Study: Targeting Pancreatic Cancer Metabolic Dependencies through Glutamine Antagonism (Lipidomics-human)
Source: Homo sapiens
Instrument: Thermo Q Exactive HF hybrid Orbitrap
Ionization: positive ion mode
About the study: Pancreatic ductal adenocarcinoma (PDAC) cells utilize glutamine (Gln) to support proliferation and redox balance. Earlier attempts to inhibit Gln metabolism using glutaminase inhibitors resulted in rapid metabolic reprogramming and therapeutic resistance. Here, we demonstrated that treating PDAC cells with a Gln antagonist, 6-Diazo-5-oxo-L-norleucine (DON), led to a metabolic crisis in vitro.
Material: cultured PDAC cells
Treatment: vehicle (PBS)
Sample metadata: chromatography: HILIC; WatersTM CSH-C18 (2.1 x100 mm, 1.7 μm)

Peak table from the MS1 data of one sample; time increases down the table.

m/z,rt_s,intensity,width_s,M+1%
655.7637,1486,2.1e4,14,-
120.9724,1488,1.8e5,40,-
121.5211,1488,1.2e5,7,-
180.9639,1488,1.2e5,34,-
625.7866,1488,8.5e4,12,-
252.0248,1488,8.2e4,31,-
77.7828,1488,8.2e4,10,-
77.7370,1488,7.4e4,6,-
103.9558,1488,5.5e4,144,-
235.0800,1488,5.0e4,31,-
319.9030,1488,4.4e4,14,-
77.7255,1488,3.9e4,21,-
128.9339,1488,3.7e4,21,-
487.8414,1488,3.3e4,13,-
128.8963,1488,3.2e4,24,-
132.1021,1488,3.1e4,16,-
121.5122,1488,3.1e4,13,-
128.8496,1488,3.0e4,25,-
206.9431,1488,3.0e4,27,-
147.9837,1488,2.9e4,169,-
315.9056,1488,2.7e4,11,-
780.8009,1488,2.5e4,15,-
166.0975,1488,2.4e4,43,-
77.7933,1488,2.4e4,21,-
121.4586,1488,2.1e4,15,-
177.1121,1488,2.0e4,39,-
268.8774,1488,1.9e4,14,-
77.7434,1488,1.9e4,8,-
121.5879,1488,1.9e4,22,-
121.4792,1489,1.4e5,12,-
77.7487,1489,9.7e4,8,-
676.8094,1489,8.2e4,15,-
128.9706,1489,7.1e4,15,-
121.4556,1489,6.0e4,16,-
128.9355,1489,5.9e4,18,-
764.7372,1489,5.7e4,20,-
678.7687,1489,5.1e4,18,-
170.9501,1489,5.0e4,12,-
519.8367,1489,4.1e4,20,-
332.9000,1489,4.0e4,25,-
77.7592,1489,3.9e4,18,-
340.9952,1489,3.7e4,17,-
418.8465,1489,3.6e4,22,-
516.8148,1489,3.4e4,11,-
122.9700,1489,3.1e4,34,-
444.8512,1489,3.0e4,7,-
128.9153,1489,2.8e4,22,-
128.9734,1489,2.6e4,27,-
121.5155,1489,2.6e4,17,-
214.0283,1489,2.4e4,31,-
424.8504,1489,2.3e4,20,-
372.8923,1489,2.0e4,15,-
208.9928,1489,2.0e4,15,-
844.7750,1489,2.0e4,18,-
302.9047,1489,1.9e4,17,-
77.7670,1489,1.9e4,22,-
570.8458,1491,1.8e5,16,-
658.7728,1491,1.7e5,17,-
140.9714,1491,1.6e5,40,-
530.8272,1491,1.4e5,17,-
358.8915,1491,1.4e5,17,-
548.8636,1491,1.3e5,16,-
592.8269,1491,1.3e5,18,-
440.8283,1491,1.2e5,22,-
654.8280,1491,1.2e5,18,-
121.4994,1491,1.1e5,8,-
716.8278,1491,7.6e4,16,-
486.0008,1491,7.4e4,24,-
77.7811,1491,7.2e4,7,-
128.6339,1491,6.4e4,20,-
464.8434,1491,6.0e4,17,-
286.9275,1491,5.7e4,25,-
129.2744,1491,5.6e4,13,-
586.7848,1491,4.9e4,22,-
800.8103,1491,4.8e4,17,-
360.8773,1491,4.5e4,16,-
485.8277,1491,4.3e4,29,-
466.8548,1491,4.3e4,20,-
906.7735,1491,4.2e4,15,-
720.7736,1491,4.2e4,13,-
711.7559,1491,4.2e4,14,-
610.8643,1491,4.0e4,17,-
769.8108,1491,4.0e4,10,-
186.9118,1491,3.8e4,25,-
77.7760,1491,3.7e4,17,-
84.9640,1491,3.6e4,10,-
870.7022,1491,3.5e4,22,-
413.8723,1491,3.5e4,21,-
652.7563,1491,3.3e4,43,-
121.4825,1491,3.3e4,11,-
559.8543,1491,3.1e4,21,-
561.8265,1491,3.0e4,15,-
125.0713,1491,2.9e4,17,-
121.5333,1491,2.8e4,10,-
685.8281,1491,2.8e4,14,-
141.1386,1491,2.7e4,36,-
718.8007,1491,2.7e4,16,-
319.8945,1491,2.6e4,14,-
583.8095,1491,2.4e4,20,-
356.8552,1491,2.4e4,22,-
